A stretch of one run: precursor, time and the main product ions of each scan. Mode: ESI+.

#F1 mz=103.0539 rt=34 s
strong (>30%): 103.055
weak (<5%): 77.035 79.014 97.030

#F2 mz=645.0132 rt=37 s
strong (>30%): 226.020 328.159 431.489 474.106 500.475 645.013
medium (5-30%): 83.012 376.977 393.821 408.944 449.521 458.923 609.322 641.992

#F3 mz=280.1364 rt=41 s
strong (>30%): 116.070 136.074
medium (5-30%): 133.028 137.078 150.059 262.109 280.136
weak (<5%): 91.053 117.073 151.941 173.966 182.077 238.109 264.124

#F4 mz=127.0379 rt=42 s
strong (>30%): 84.959 127.038
medium (5-30%): 90.016 101.030 109.029 120.980

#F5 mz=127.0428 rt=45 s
strong (>30%): 84.959
medium (5-30%): 84.043 97.030 102.969 109.031 109.991

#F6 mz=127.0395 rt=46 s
strong (>30%): 84.959 127.038
medium (5-30%): 85.962 98.966 102.969 105.004 110.050
weak (<5%): 84.045

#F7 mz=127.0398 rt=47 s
strong (>30%): 84.961 127.039
medium (5-30%): 86.096 99.083 102.970 120.979 121.029
weak (<5%): 82.063 84.056 99.043 103.976 108.042 110.045

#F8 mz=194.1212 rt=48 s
strong (>30%): 135.043 194.120
medium (5-30%): 90.062 109.961 120.043 131.005 147.024 147.089 148.991 163.954 168.971 172.039 179.107 186.925

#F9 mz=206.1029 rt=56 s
strong (>30%): 146.062 188.070
medium (5-30%): 118.064 142.067 144.080 147.060 159.092 170.056
weak (<5%): 130.049 167.025 172.953 181.989 189.074 206.105

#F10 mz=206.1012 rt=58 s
strong (>30%): 188.071
medium (5-30%): 118.065 146.061 147.066 189.072
weak (<5%): 130.052 142.064 143.080 143.986 144.079 160.092 168.068 170.068 190.050

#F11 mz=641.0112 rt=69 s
strong (>30%): 268.933 283.917 311.043 338.945 359.051 471.153 544.780 596.232 602.029 622.021 641.012
medium (5-30%): 352.025 520.153 538.964

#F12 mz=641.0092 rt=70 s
strong (>30%): 641.004
medium (5-30%): 204.981 303.984 337.104 360.882 397.960 400.990 429.704 431.843 515.493 520.005 570.563 597.230 602.013

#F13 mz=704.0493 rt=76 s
strong (>30%): 644.012
medium (5-30%): 275.045 418.950 456.080 476.069 488.935 513.974 549.843 587.985 602.030 602.094 622.022 645.011 645.071

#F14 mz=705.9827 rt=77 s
strong (>30%): 644.011
medium (5-30%): 274.879 335.130 363.902 369.890 387.426 418.046 512.160 536.473 580.731 604.908 643.944 645.020 705.983

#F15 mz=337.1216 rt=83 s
strong (>30%): 103.037 117.068 207.098 236.965 251.939 255.955 260.056 273.936 307.033 313.219 315.173 325.001 331.210 332.993

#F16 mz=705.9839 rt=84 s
strong (>30%): 644.011
medium (5-30%): 80.945 125.992 290.970 393.255 485.391 515.815 573.380 600.176 602.030 603.024 645.015 646.030 704.099

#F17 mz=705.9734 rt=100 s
strong (>30%): 644.005 645.012
medium (5-30%): 226.955 235.055 469.300 471.928 583.912 599.004 602.027 602.461 624.449 628.561 643.914
weak (<5%): 599.084

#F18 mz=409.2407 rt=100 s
strong (>30%): 215.140 409.245
medium (5-30%): 126.055 151.040 195.111 216.146 239.095 282.029 312.191 338.220 339.213 378.898
weak (<5%): 209.069 236.921

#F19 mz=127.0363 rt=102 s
strong (>30%): 84.958 102.969 127.040
medium (5-30%): 81.029 85.963 110.033 120.981

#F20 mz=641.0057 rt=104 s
strong (>30%): 125.976 187.004 242.064 413.971 446.389 453.977 456.454 483.444 558.914 559.835 601.924 602.015 622.023 641.004

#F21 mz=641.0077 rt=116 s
strong (>30%): 171.946 313.047 343.022 397.360 479.699 484.031 502.944 506.931 570.764 570.896 582.866 602.028 621.710 641.003

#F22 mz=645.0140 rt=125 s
strong (>30%): 204.087 250.782 296.009 304.220 338.154 376.873 413.284 441.932 461.331 487.130 492.932 579.035 636.785 645.010

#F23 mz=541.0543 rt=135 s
strong (>30%): 156.012 271.033
medium (5-30%): 208.956 219.030 260.039 271.121 272.037 273.031 303.142 363.016 376.006 381.988 449.977 484.024

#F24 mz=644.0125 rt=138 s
strong (>30%): 644.011
medium (5-30%): 127.012 241.126 271.952 316.988 374.116 419.386 451.348 529.411 552.005 564.952 582.008 601.990 640.990

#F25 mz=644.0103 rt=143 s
strong (>30%): 644.013
medium (5-30%): 215.039 331.211 341.698 343.014 417.063 472.400 481.895 555.696 602.021 640.990
weak (<5%): 414.391 586.137 607.112

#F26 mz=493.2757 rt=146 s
strong (>30%): 493.282
medium (5-30%): 120.060 129.141 146.040 251.070 252.071 265.088 266.091 266.144 361.060 362.772 371.724 421.026 464.256

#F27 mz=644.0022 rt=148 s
strong (>30%): 644.011
medium (5-30%): 254.934 299.122 340.296 424.461 447.397 545.281 549.047 584.980 602.018 622.034 640.996
weak (<5%): 376.039 570.533

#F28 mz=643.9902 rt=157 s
strong (>30%): 83.024 268.855 335.081 340.020 393.401 469.156 525.202 538.601 541.018 548.109 613.236 621.779 641.002 641.388

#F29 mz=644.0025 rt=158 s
strong (>30%): 644.008
medium (5-30%): 269.974 286.958 298.906 314.861 362.392 434.889 504.347 537.152 550.455 582.011 602.018 623.047 640.997

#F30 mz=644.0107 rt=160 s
strong (>30%): 644.010
medium (5-30%): 300.065 393.950 412.782 495.792 518.240 535.747 559.259 602.032 608.919 641.006
weak (<5%): 312.020 506.962 641.490

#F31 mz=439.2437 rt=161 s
strong (>30%): 147.045 204.104 292.204
medium (5-30%): 119.050 123.070 172.151 205.103 221.132 274.207 327.655 357.228 391.113 400.064 439.244

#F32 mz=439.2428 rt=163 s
strong (>30%): 147.044 204.102 292.202 439.242
medium (5-30%): 119.050 148.046 203.121 205.106 221.132 274.191 275.180 293.204 377.035
weak (<5%): 276.186

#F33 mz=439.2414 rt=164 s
strong (>30%): 147.044 204.103 292.202 439.242
medium (5-30%): 91.058 119.047 203.125 218.122 221.128 274.188 275.176 293.208 422.212
weak (<5%): 367.158

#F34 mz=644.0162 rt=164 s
strong (>30%): 644.016
medium (5-30%): 203.012 212.056 281.111 290.013 333.137 366.121 368.279 372.091 479.017 528.569 597.959 602.029 640.987

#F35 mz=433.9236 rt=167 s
strong (>30%): 147.045 204.100 292.201
medium (5-30%): 86.097 119.048 156.078 184.090 221.128 266.186 321.199 324.877 331.971 367.451 431.689

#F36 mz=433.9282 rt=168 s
strong (>30%): 147.045 204.102
medium (5-30%): 81.050 86.094 112.995 147.020 156.075 179.150 261.182 292.201 328.168 356.224 389.110 396.233

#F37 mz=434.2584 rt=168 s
strong (>30%): 147.044 204.103 292.198
medium (5-30%): 110.073 183.140 275.177 283.162 286.925 306.100 325.984 331.355 396.210 408.985 421.206

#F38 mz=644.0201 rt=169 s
strong (>30%): 622.018 641.005
medium (5-30%): 145.031 203.964 285.119 332.107 345.356 377.264 439.194 512.243 543.150 562.001 584.717 641.502

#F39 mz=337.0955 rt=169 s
strong (>30%): 123.081 129.100 130.930 140.996 151.010 166.033 166.085 228.098 235.982 255.125 282.916 294.920 309.142 329.208

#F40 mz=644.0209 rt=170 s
strong (>30%): 108.054 148.051 167.088 247.931 439.343 440.005 441.962 453.873 472.852 480.310 510.725 602.019 604.431 641.013

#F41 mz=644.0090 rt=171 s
strong (>30%): 644.012
medium (5-30%): 215.147 304.967 406.069 419.712 448.392 470.917 591.063 602.003 622.016 640.858 641.010 642.270 642.380

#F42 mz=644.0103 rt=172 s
strong (>30%): 644.010
medium (5-30%): 307.963 354.853 431.197 456.733 460.149 490.795 518.010 541.680 556.413 568.207 579.676 602.023 641.003

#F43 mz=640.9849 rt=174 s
strong (>30%): 155.079 328.984 355.938 364.187 391.160 436.913 482.465 520.906 520.952 552.014 562.272 566.125 582.018 632.318

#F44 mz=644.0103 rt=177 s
strong (>30%): 644.013
medium (5-30%): 76.020 231.994 265.945 316.941 484.759 493.066 503.473 512.343 569.828 632.860 637.970 640.957 641.004

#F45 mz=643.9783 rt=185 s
strong (>30%): 148.053 157.097 165.990 200.087 317.041 355.225 502.810 518.315 522.442 602.027 602.958 623.054 640.999 642.006

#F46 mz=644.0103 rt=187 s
strong (>30%): 644.010
medium (5-30%): 230.154 581.300 602.006 622.021 636.350 640.994
weak (<5%): 125.074 132.987 494.465 500.000 512.519 531.955 600.050

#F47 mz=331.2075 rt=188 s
strong (>30%): 331.210
medium (5-30%): 142.948 163.109 193.080 194.944 263.078 270.107 276.879 284.934 286.009 294.183 306.893 329.163 329.215

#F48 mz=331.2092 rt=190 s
strong (>30%): 96.043 115.035 135.124 149.061 174.970 222.109 227.913 249.070 275.110 280.147 288.204 312.190 315.153 329.190

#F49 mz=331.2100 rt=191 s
strong (>30%): 331.206
medium (5-30%): 149.062 150.056 173.993 216.095 219.011 234.856 245.075 246.024 247.075 250.131 261.023 325.186 329.198

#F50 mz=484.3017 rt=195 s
strong (>30%): 484.299
medium (5-30%): 80.951 84.083 110.070 151.111 157.071 185.056 256.097 261.155 283.875 314.333 392.065 423.090 482.042

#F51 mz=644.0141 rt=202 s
strong (>30%): 644.012
medium (5-30%): 110.073 243.006 296.789 330.896 364.026 439.008 440.910 460.205 464.886 499.754 500.885 536.589 641.004

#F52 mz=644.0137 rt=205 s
strong (>30%): 644.011
medium (5-30%): 180.857 213.112 292.993 352.225 371.971 411.057 418.938 435.027 451.497 513.251 521.133 590.009 602.022

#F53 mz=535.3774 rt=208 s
strong (>30%): 535.373
medium (5-30%): 461.361 463.992 499.357 517.360 518.362
weak (<5%): 97.067 133.097 148.112 177.054 343.061 493.813 501.903 533.223

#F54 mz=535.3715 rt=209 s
strong (>30%): 535.370
medium (5-30%): 147.112 159.122 179.003 183.119 254.159 292.985 461.481 487.154 499.356 500.503 501.277 517.369 518.368

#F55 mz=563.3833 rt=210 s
strong (>30%): 563.382
medium (5-30%): 109.089 139.003 158.096 175.120 184.980 286.110 338.655 378.971 384.273 432.258 498.983 510.863 545.463

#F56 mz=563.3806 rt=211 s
strong (>30%): 563.378
medium (5-30%): 137.061 159.098 175.123 198.119 299.151 306.693 367.970 382.023 401.908 466.029 467.902 481.994
weak (<5%): 160.141

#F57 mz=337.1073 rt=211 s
strong (>30%): 337.104
medium (5-30%): 261.033
weak (<5%): 130.063 145.019 197.014 199.055 209.127 222.125 231.018 250.761 294.160 296.991 331.216 335.165

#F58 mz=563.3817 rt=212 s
strong (>30%): 563.381
medium (5-30%): 115.081 130.110 187.113 201.129 206.930 276.905 332.116 335.233 336.237 404.993 412.070 445.433 449.234

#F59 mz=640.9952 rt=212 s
strong (>30%): 80.947 258.029 279.053 299.100 370.174 458.922 468.074 476.157 487.749 511.780 553.228 566.084 579.009 591.074

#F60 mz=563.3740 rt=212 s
strong (>30%): 563.382
medium (5-30%): 136.920 175.124 196.121 215.172 263.877 382.820 430.007 480.911 528.475 534.336 540.001 557.039 560.742

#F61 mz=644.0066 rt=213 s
strong (>30%): 644.011
medium (5-30%): 213.135 290.946 304.130 345.225 419.007 458.052 465.949 514.952 516.353 562.646 570.360 641.076 641.352

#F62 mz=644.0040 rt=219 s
strong (>30%): 644.012
medium (5-30%): 331.967 393.991 395.289 481.247 503.546 586.976 590.234 597.248 603.050 617.744 622.016 623.192 641.002

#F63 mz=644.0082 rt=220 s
strong (>30%): 644.013
medium (5-30%): 126.056 127.003 161.132 184.992 297.849 317.119 361.916 446.992 459.350 556.957 565.297 622.041 641.283

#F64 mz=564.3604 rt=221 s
strong (>30%): 564.361
medium (5-30%): 115.086 183.115 221.141 227.178 241.011 317.229 349.934 350.160 493.306 499.066 516.998 519.629 529.224

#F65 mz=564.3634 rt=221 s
strong (>30%): 564.367
medium (5-30%): 159.080 177.061 225.993 322.660 332.286 335.237 451.031 462.193 484.266 485.338 511.335 529.325 562.234

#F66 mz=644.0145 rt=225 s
strong (>30%): 644.010
medium (5-30%): 288.985 414.090 490.841 552.955 579.380 641.001
weak (<5%): 279.084 378.979 382.433 395.040 415.234 486.111 570.526

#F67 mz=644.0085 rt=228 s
strong (>30%): 644.017
medium (5-30%): 254.149 375.701 418.515 424.422 439.229 443.165 468.278 480.740 511.059 541.988 558.562 560.970 602.018

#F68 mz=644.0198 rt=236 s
strong (>30%): 644.014
medium (5-30%): 191.049 347.140 411.768 424.141 473.939 481.096 497.923 502.532 508.282 525.814 529.589 602.022 622.027

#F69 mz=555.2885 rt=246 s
strong (>30%): 457.329
medium (5-30%): 163.126 177.054 254.210 261.187 317.087 413.230 417.341 458.348 475.337 476.333 488.006 521.304 555.292

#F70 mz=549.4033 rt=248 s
strong (>30%): 549.400
medium (5-30%): 128.993 132.915 173.133 230.006 234.146 381.323 393.220 411.217 413.309 429.216 462.713 500.993 547.249

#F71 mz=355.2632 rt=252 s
strong (>30%): 355.263
medium (5-30%): 81.067 131.083 143.084 147.117 159.118 175.150 207.108 241.195 245.146 332.993 334.177 337.201 353.243

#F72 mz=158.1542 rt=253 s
strong (>30%): 158.154
medium (5-30%): 102.089
weak (<5%): 74.931 103.095 106.994 125.003 151.977

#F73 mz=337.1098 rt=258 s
strong (>30%): 81.072 144.958 151.101 154.976 168.980 171.118 179.102 190.953 192.999 228.153 230.983 307.119 324.119 335.181

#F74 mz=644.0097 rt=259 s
strong (>30%): 644.011
medium (5-30%): 160.038 217.956 246.985 287.861 309.195 371.269 383.053 415.305 519.721 536.302 582.000 602.015 641.011

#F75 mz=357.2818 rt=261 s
strong (>30%): 357.278
medium (5-30%): 135.111 139.078 153.092 177.124 201.157 202.171 215.110 216.183 217.188 245.002 257.228 263.053 314.039

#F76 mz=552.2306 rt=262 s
strong (>30%): 395.226 413.237 431.249 511.208 529.215 530.216
medium (5-30%): 210.910 319.168 349.066 396.231 414.247 493.206 494.204 552.226

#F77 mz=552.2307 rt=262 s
strong (>30%): 413.234 529.219 530.215
medium (5-30%): 175.151 349.167 395.226 396.239 414.247 431.251 432.241 493.195 511.199 512.205 529.162

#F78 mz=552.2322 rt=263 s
strong (>30%): 395.228 413.234 511.205 529.216
medium (5-30%): 149.133 172.942 396.211 414.239 431.250 432.253 493.201 530.220 531.221 532.209

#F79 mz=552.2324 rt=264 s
strong (>30%): 511.204 529.215
medium (5-30%): 395.225 413.237 431.248 449.263 493.195 512.207 530.217 531.213 547.239
weak (<5%): 149.135 432.263 495.198

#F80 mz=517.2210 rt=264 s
strong (>30%): 142.939 517.220
medium (5-30%): 140.072 151.112 160.953 216.927 264.104 297.271 340.275 344.878 348.223 453.549 459.948 496.024

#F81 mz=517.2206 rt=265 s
strong (>30%): 142.938 517.219
medium (5-30%): 140.068 162.144 188.120 249.185 284.859 355.277 417.321
weak (<5%): 288.077 341.161 399.280 433.772 451.254

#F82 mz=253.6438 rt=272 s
strong (>30%): 224.124 233.130 242.134
medium (5-30%): 81.068 85.967 86.863 161.069 167.037 176.079 183.086 196.127 215.118 225.129 251.119

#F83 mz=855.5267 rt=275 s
strong (>30%): 465.252 855.535
medium (5-30%): 373.271 411.232 429.230 447.243 466.258 483.264 488.198 537.238 564.656 642.378 657.730 698.703

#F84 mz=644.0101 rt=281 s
strong (>30%): 644.007
medium (5-30%): 244.964 247.088 337.054 339.812 340.969 354.070 383.087 491.209 502.189 547.840 551.576 588.221 606.242

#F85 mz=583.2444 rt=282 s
strong (>30%): 297.123
medium (5-30%): 149.197 167.012 199.022 207.183 224.111 298.125 299.119 299.142 307.173 341.321 463.228 487.998 558.017

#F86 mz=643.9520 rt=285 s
strong (>30%): 86.101 185.060 267.004 300.058 333.995 369.165 428.349 466.241 530.253 557.604 573.285 622.045 628.328 638.315

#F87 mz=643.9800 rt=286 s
strong (>30%): 99.990 258.994 329.083 433.817 516.091 558.077 570.987 573.140 588.057 594.915 596.075 598.477 602.039 631.332

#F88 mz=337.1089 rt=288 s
strong (>30%): 337.105
medium (5-30%): 184.918 286.941 335.218
weak (<5%): 164.917 174.131 180.954 202.037 212.957 236.964 281.069 331.178 333.152 334.947

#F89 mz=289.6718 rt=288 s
strong (>30%): 81.071 88.078 128.040 135.098 162.996 166.104 175.017 177.017 181.001 242.240 243.249 245.064 249.934 280.914

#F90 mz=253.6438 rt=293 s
strong (>30%): 224.125 233.132
medium (5-30%): 81.063 99.045 120.023 127.063 195.103 202.111 206.119 210.135 211.147 215.117 236.133 245.139

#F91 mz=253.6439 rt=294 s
strong (>30%): 215.116 224.128 233.131
medium (5-30%): 81.071 159.096 169.098 178.100 187.106 196.102 206.087 233.094 238.133 241.814 244.823

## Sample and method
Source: Homo sapiens
MS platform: impact
Sample: clinical group: healthy; time: day 6; extract: ethanol-water (9:1); material: feces; method: C18 reverse phase, ESI positive, Maxis Impact HD
Study: Malawi Legume Study
Tags: Stool, metabolomics
